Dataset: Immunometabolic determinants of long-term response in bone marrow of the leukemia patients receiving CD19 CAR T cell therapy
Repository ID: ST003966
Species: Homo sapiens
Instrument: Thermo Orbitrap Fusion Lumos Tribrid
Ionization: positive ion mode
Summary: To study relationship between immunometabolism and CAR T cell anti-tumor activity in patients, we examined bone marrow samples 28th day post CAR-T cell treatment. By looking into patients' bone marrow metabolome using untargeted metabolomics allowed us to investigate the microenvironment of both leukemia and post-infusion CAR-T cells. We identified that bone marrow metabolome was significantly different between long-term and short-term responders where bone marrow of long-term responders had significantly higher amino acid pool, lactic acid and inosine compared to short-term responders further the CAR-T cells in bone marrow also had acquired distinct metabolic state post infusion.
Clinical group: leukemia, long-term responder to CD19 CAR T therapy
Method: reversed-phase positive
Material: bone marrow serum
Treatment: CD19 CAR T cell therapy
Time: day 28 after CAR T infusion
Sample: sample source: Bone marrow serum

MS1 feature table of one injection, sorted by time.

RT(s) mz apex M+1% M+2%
395 842.6113 5.0e6 17 -
395 702.1773 3.9e6 49 -
395 843.2123 3.0e6 - -
395 842.4104 2.6e6 63 -
395 602.2967 1.8e6 - -
395 602.4400 1.6e6 - -
395 1053.2621 1.3e6 70 -
395 602.1536 1.2e6 - -
395 1053.0111 1.2e6 102 -
395 602.5832 9.4e5 - -
395 178.2896 8.3e5 - -
396 113.9636 2.0e6 - -
396 610.0404 1.0e6 - -
396 1091.4267 3.7e6 60 17
396 546.2177 2.2e6 57 -
396 565.1910 9.6e5 - -
396 145.0352 8.4e5 - -
396 577.1810 8.2e5 49 -
397 128.9507 1.5e6 - -
397 141.9586 8.2e5 - -
397 476.3064 3.7e6 29 7
398 312.0651 3.6e6 14 -
398 113.9636 2.2e6 - -
398 811.5918 1.8e6 - -
398 811.3910 1.7e6 - -
398 676.3275 1.5e6 95 -
398 676.4946 1.5e6 62 -
398 811.7923 1.5e6 - -
398 130.0079 1.0e6 - -
398 812.1927 8.4e5 - -
399 134.0600 1.0e6 - -
399 402.2698 8.1e5 18 -
400 120.0807 2.7e6 11 -
400 328.2331 9.9e5 16 -
400 311.2068 8.7e5 16 -
401 597.7675 1.3e6 58 -
402 992.2536 2.4e6 11 -
402 992.0029 2.1e6 82 -
402 520.3327 3.4e6 25 -
402 245.1360 2.5e6 - -
402 1050.4728 2.1e6 57 17
402 223.1542 1.5e6 - -
402 268.2118 1.3e6 - -
402 143.0396 1.2e6 - -
402 991.7523 1.1e6 89 -
402 145.0352 9.9e5 - -
402 126.1364 8.9e5 - -
402 138.9860 8.1e5 - -
403 113.9636 2.1e6 - -
403 285.0058 1.5e6 - -
403 283.0077 1.4e6 - -
403 125.9862 1.4e6 - -
403 267.9790 8.9e5 - -
404 265.9812 8.3e5 - -
404 276.1264 9.3e5 - -
405 655.2808 4.2e6 63 -
405 125.9862 1.3e6 - -
405 352.1657 9.2e5 - -
405 1309.5514 8.3e5 58 -
405 260.1857 4.0e6 - -
405 864.4087 1.7e6 48 -
406 372.2591 1.5e6 17 -
406 921.4306 1.2e6 42 17
406 130.0079 9.5e5 - -
407 564.3588 2.1e6 23 -
407 430.2436 1.3e6 - -
407 714.4761 1.1e6 169 -
408 857.3697 2.7e6 - -
408 779.4276 2.6e6 - -
408 779.6099 2.5e6 - -
408 714.7265 2.4e6 - -
408 857.2695 2.1e6 52 -
408 857.5700 2.1e6 - -
408 857.4702 2.1e6 - -
408 779.5189 2.1e6 - -
408 1071.4597 2.0e6 - -
408 779.7011 1.9e6 - -
408 1071.5849 1.8e6 - -
408 779.3367 1.7e6 - -
408 952.4095 1.7e6 120 -
408 714.6432 1.5e6 83 -
408 714.5593 1.5e6 102 -
408 857.1689 1.5e6 104 -
408 779.7920 1.4e6 - -
408 1071.3346 1.4e6 78 -
408 659.6707 1.1e6 - -
408 779.8837 1.1e6 - -
408 659.8252 1.1e6 - -
408 952.2983 9.9e5 219 -
408 779.2456 9.9e5 - -
408 659.9025 9.7e5 - -
408 659.7478 9.6e5 - -
408 857.8712 9.2e5 - -
408 1071.9613 8.4e5 - -
408 1071.2093 8.3e5 192 -
408 304.2121 1.2e6 - -
408 971.3733 9.6e5 50 -
410 126.1364 9.4e5 - -
410 725.5892 8.5e5 56 -
411 608.3854 1.4e6 31 -
412 284.2069 2.0e6 - -
412 600.2666 1.2e6 - -
413 113.9636 2.0e6 - -
413 416.2857 1.5e6 21 -
413 145.0352 9.1e5 - -
416 281.1748 1.0e6 - -
417 158.9613 6.0e6 - -
417 162.9982 3.6e6 - -
417 424.2347 1.8e6 26 -
417 347.2041 1.6e6 17 -
417 325.2223 1.4e6 14 -
417 169.0859 1.2e6 - -
417 123.0804 1.1e6 - -
417 217.1048 8.3e5 - -
417 342.2487 1.6e6 16 -
417 125.9862 1.4e6 - -
418 139.0754 1.2e6 - -
418 460.3119 1.2e6 23 -
418 305.1610 1.6e6 - -
418 237.1485 1.2e6 16 -
419 169.9773 1.2e6 - -
421 319.1290 1.7e6 - -
421 301.1185 1.6e6 18 -
421 302.1026 9.2e5 - -
422 682.2410 1.8e6 78 -
423 239.0915 3.9e6 13 -
423 1325.5258 2.5e6 74 28
423 793.4080 2.4e6 131 -
423 386.2749 2.0e6 23 -
423 689.7237 9.7e5 129 -
424 145.0353 1.0e6 - -
425 169.9773 1.2e6 - -
425 206.0812 9.3e5 - -
426 273.1673 2.1e6 13 -
426 717.7597 1.8e6 77 -
426 709.7759 1.6e6 84 -
426 251.1854 9.7e5 16 -
427 1396.5617 1.7e6 - -
427 472.1526 1.2e6 - -
427 725.2421 1.2e6 121 -
427 126.1364 1.1e6 - -
427 548.3640 8.2e5 21 -
428 430.3011 2.4e6 23 -
429 301.1185 2.1e6 19 -
429 1397.5559 1.4e6 66 31
429 319.1290 9.5e5 - -
429 726.2370 8.9e5 - -
429 718.7531 8.5e5 44 -
429 710.7702 8.3e5 52 -
429 218.2116 1.0e6 - -
430 125.9862 1.3e6 - -
431 302.1026 1.4e6 19 -
432 474.3273 2.2e6 26 -
433 444.2804 8.4e5 - -
433 1255.5207 4.3e6 57 20
433 1260.4757 4.2e6 67 32
433 630.7375 3.4e6 78 -
433 1073.4158 1.9e6 52 -
433 178.2882 1.5e6 - -
433 649.7157 1.1e6 98 -
433 887.6545 1.0e6 - -
433 137.6104 9.9e5 - -
433 611.2421 8.6e5 44 -
433 887.7312 8.5e5 - -
434 641.7330 1.2e6 101 -
434 824.1069 8.7e5 - -
435 529.0934 2.7e6 - -
435 156.0111 2.1e6 - -
435 190.0975 1.9e6 - -
435 186.9563 1.7e6 - -
435 160.0869 1.6e6 - -
435 108.0443 1.3e6 - -
435 144.1747 1.2e6 - -
435 361.2198 1.1e6 - -
435 299.1175 1.1e6 - -
435 292.0156 1.0e6 - -
435 234.2066 1.0e6 - -
435 361.9922 9.1e5 - -
436 518.3534 1.8e6 25 -
436 274.1650 9.7e5 - -
436 356.2643 9.3e5 20 -
436 387.1627 1.0e6 - -
436 194.0851 8.2e5 - -
438 301.1185 1.6e6 - -
438 302.1026 1.5e6 - -
438 400.2906 1.3e6 21 -
439 808.0480 2.1e6 131 -
439 562.3796 8.1e5 - -
441 310.2016 1.4e6 - -
443 163.1329 5.9e6 - -
443 185.1149 3.0e6 - -
443 107.0702 9.4e5 - -
443 318.0521 3.5e6 - -
443 404.0030 1.0e6 - -
444 444.3170 1.7e6 25 -
444 726.9076 8.1e5 - -
445 333.1447 5.0e6 - -
447 756.3534 5.6e6 - -
447 934.0806 4.8e6 - -
447 992.6479 3.6e6 - -
